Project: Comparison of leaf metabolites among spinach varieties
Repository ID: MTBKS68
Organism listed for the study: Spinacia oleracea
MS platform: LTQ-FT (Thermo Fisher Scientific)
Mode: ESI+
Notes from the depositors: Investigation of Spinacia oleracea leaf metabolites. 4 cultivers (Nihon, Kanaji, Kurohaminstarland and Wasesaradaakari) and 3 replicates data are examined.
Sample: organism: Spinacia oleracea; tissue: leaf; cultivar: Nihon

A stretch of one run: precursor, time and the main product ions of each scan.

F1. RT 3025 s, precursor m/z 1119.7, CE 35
(653.4 39%), (828.2 33%), (877.4 36%), (906.9 41%), (963.4 80%), (997.4 34%), (1061.7 73%), (1075.5 100%),
(1076.7 46%), (1091.6 76%)

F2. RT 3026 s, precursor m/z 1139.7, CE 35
(1010.5 5%), (1081.6 100%), (1121.6 39%)

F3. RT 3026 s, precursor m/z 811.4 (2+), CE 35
(666.2 13%), (680.2 68%), (681.0 17%), (722.9 17%), (736.7 100%), (737.6 47%), (788.5 27%), (1066.4 11%),
(1165.5 21%), (1222.6 10%)

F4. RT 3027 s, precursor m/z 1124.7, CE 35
(995.6 8%), (1065.8 13%), (1066.6 100%), (1106.6 27%)

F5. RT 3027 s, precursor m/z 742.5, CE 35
(601.4 100%)

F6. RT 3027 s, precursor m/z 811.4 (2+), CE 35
(666.2 14%), (680.4 50%), (722.8 11%), (728.1 7%), (736.9 100%), (788.3 13%), (788.9 7%), (793.9 7%),
(1066.5 7%), (1165.5 15%)

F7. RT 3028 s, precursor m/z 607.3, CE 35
(363.3 8%), (395.2 100%), (396.3 5%)

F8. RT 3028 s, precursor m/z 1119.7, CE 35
(557.9 21%), (602.1 22%), (722.5 23%), (825.6 29%), (877.3 27%), (948.7 29%), (1008.6 50%), (1010.3 35%),
(1075.6 100%), (1089.7 30%)

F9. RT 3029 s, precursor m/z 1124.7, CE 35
(994.6 7%), (995.6 6%), (1038.7 5%), (1065.8 100%), (1066.6 79%), (1105.7 20%), (1106.6 23%)

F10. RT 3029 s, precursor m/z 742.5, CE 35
(601.4 100%)

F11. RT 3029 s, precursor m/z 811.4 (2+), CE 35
(666.6 12%), (680.2 52%), (681.0 13%), (722.8 11%), (736.7 100%), (737.4 22%), (788.2 17%), (1066.4 7%),
(1164.6 11%), (1165.5 17%)

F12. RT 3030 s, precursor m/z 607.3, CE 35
(363.2 8%), (395.2 100%), (396.3 7%)

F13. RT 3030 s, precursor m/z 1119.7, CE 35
(763.6 32%), (962.7 25%), (964.0 24%), (1008.6 47%), (1045.0 31%), (1075.5 23%), (1076.1 23%), (1091.5 100%),
(1092.5 39%), (1101.4 24%)

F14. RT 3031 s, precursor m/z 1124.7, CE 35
(995.6 6%), (1038.6 4%), (1065.7 16%), (1066.6 100%), (1096.7 4%), (1106.6 28%)

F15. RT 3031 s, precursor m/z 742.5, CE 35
(601.4 100%)

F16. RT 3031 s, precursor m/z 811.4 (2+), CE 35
(666.3 17%), (680.2 44%), (680.9 15%), (722.7 10%), (736.9 100%), (788.5 17%), (793.7 10%), (1164.5 6%),
(1165.6 14%), (1222.5 7%)

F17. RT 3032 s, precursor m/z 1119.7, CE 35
(654.5 32%), (859.1 25%), (911.3 26%), (962.1 23%), (1008.7 52%), (1009.5 83%), (1048.6 26%), (1061.7 29%),
(1075.8 29%), (1091.6 100%)

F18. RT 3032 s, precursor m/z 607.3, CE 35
(363.1 9%), (395.2 100%), (396.3 8%)

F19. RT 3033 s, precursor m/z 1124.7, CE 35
(995.6 7%), (1038.6 4%), (1065.8 37%), (1066.6 100%), (1105.8 7%), (1106.7 27%)

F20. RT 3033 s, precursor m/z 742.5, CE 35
(601.4 100%)

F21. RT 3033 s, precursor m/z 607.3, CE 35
(363.2 8%), (395.2 100%), (396.2 9%)

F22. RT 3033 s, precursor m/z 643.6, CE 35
(343.4 8%), (344.3 7%), (431.3 44%), (432.3 17%), (445.2 8%), (478.2 14%), (597.3 8%), (611.4 10%),
(625.3 100%), (626.2 14%)

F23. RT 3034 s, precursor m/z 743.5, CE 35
(601.8 34%), (602.6 100%)

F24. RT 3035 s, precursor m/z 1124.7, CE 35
(995.6 7%), (1038.6 4%), (1066.5 100%), (1096.5 4%), (1106.6 24%)

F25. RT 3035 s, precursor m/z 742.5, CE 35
(600.8 5%), (601.5 100%)

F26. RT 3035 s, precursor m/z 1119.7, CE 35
(873.3 24%), (877.7 22%), (932.9 24%), (935.3 30%), (963.9 22%), (1005.8 31%), (1006.7 42%), (1083.6 34%),
(1091.6 100%), (1102.1 28%)

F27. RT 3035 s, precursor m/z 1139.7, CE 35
(1010.5 5%), (1081.6 100%), (1121.6 36%)

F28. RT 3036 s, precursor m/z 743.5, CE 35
(519.3 6%), (602.0 49%), (602.6 100%)

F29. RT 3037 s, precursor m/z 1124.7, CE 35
(995.6 8%), (1065.7 7%), (1066.6 100%), (1106.6 27%)

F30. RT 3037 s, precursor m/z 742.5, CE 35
(601.4 100%)

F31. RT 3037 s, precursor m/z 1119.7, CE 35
(586.1 45%), (877.5 34%), (906.0 30%), (910.5 30%), (1009.7 29%), (1075.7 74%), (1089.5 55%), (1091.0 36%),
(1091.7 100%), (1092.6 32%)

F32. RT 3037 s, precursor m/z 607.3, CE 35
(363.2 8%), (395.2 100%), (396.2 5%)

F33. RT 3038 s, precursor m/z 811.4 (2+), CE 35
(666.5 14%), (680.2 51%), (680.9 20%), (736.8 100%), (737.5 34%), (788.4 20%), (793.7 12%), (1066.4 10%),
(1165.5 23%), (1222.5 11%)

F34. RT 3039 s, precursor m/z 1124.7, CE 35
(995.6 7%), (1038.6 5%), (1065.9 15%), (1066.6 100%), (1106.6 28%)

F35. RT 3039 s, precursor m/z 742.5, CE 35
(601.4 100%)

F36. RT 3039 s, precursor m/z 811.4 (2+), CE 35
(666.4 20%), (680.2 53%), (680.9 20%), (722.9 17%), (736.7 100%), (737.4 26%), (788.5 23%), (793.7 10%),
(1164.7 10%), (1165.6 20%)

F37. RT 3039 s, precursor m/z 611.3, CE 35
(195.1 18%), (196.2 10%), (397.2 32%), (398.2 63%), (399.2 77%), (438.3 11%), (448.3 19%), (449.2 72%),
(450.2 100%), (579.2 38%)

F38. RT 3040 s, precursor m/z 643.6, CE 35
(356.2 5%), (413.4 5%), (431.1 28%), (432.2 6%), (478.3 22%), (520.2 10%), (574.7 5%), (615.3 9%),
(625.4 100%), (626.6 6%)

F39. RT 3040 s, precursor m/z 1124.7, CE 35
(995.7 6%), (1066.5 100%), (1106.6 23%)

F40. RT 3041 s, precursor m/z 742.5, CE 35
(601.4 100%)

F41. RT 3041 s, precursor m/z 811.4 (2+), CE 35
(666.2 17%), (680.2 59%), (681.0 13%), (722.8 17%), (736.8 100%), (737.5 30%), (788.2 18%), (788.9 10%),
(793.7 13%), (1165.5 19%)

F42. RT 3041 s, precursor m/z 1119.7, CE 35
(722.5 26%), (828.1 26%), (879.9 24%), (920.8 30%), (1008.5 34%), (1075.6 30%), (1081.5 23%), (1091.6 100%),
(1092.5 22%), (1101.6 22%)

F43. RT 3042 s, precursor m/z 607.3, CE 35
(363.3 9%), (395.2 100%), (396.3 6%)

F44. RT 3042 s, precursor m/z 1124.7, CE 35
(995.6 6%), (1066.5 100%), (1106.6 23%)

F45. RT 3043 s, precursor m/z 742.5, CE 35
(601.4 100%)

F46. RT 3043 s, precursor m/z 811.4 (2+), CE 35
(666.5 14%), (680.2 49%), (680.9 12%), (722.8 14%), (736.8 100%), (737.5 33%), (788.3 17%), (793.6 14%),
(1164.6 9%), (1165.5 21%)

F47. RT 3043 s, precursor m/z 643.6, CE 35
(399.3 6%), (431.2 48%), (432.2 10%), (445.2 7%), (478.2 31%), (520.1 6%), (582.1 8%), (615.3 5%),
(625.2 100%), (626.4 13%)

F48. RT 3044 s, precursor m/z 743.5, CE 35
(465.3 11%), (519.3 30%), (601.9 58%), (602.6 100%)

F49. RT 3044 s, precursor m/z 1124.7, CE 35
(995.6 7%), (1066.5 100%), (1106.6 22%)

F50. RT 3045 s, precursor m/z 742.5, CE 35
(601.4 100%)

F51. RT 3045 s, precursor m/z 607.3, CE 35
(363.2 7%), (395.2 100%), (396.2 7%)

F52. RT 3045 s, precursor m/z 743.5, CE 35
(465.2 12%), (519.3 22%), (601.8 46%), (602.5 100%)

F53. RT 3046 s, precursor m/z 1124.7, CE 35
(995.6 7%), (1066.5 100%), (1106.6 25%)

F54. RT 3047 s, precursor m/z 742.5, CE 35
(601.5 100%)

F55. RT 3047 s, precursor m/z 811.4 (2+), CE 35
(666.5 15%), (680.2 35%), (680.9 14%), (722.8 9%), (736.9 100%), (788.6 23%), (793.6 7%), (1066.5 7%),
(1165.6 18%), (1222.5 7%)

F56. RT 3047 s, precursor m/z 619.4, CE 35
(352.2 27%), (353.3 21%), (407.2 46%), (526.5 31%), (527.5 39%), (539.4 33%), (583.3 34%), (587.3 28%),
(600.4 30%), (601.3 100%)

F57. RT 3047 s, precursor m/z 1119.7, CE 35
(568.5 31%), (878.3 37%), (906.8 29%), (987.5 47%), (990.4 32%), (1008.3 40%), (1013.8 32%), (1075.6 55%),
(1091.7 100%), (1101.7 70%)

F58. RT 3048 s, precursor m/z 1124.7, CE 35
(995.6 6%), (1038.5 4%), (1066.5 100%), (1106.6 22%)

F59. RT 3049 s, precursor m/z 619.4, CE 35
(352.3 34%), (407.2 35%), (526.2 32%), (527.4 51%), (539.4 36%), (559.1 13%), (583.5 15%), (587.2 18%),
(600.5 43%), (601.4 100%)

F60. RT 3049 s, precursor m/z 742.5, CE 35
(601.4 100%)
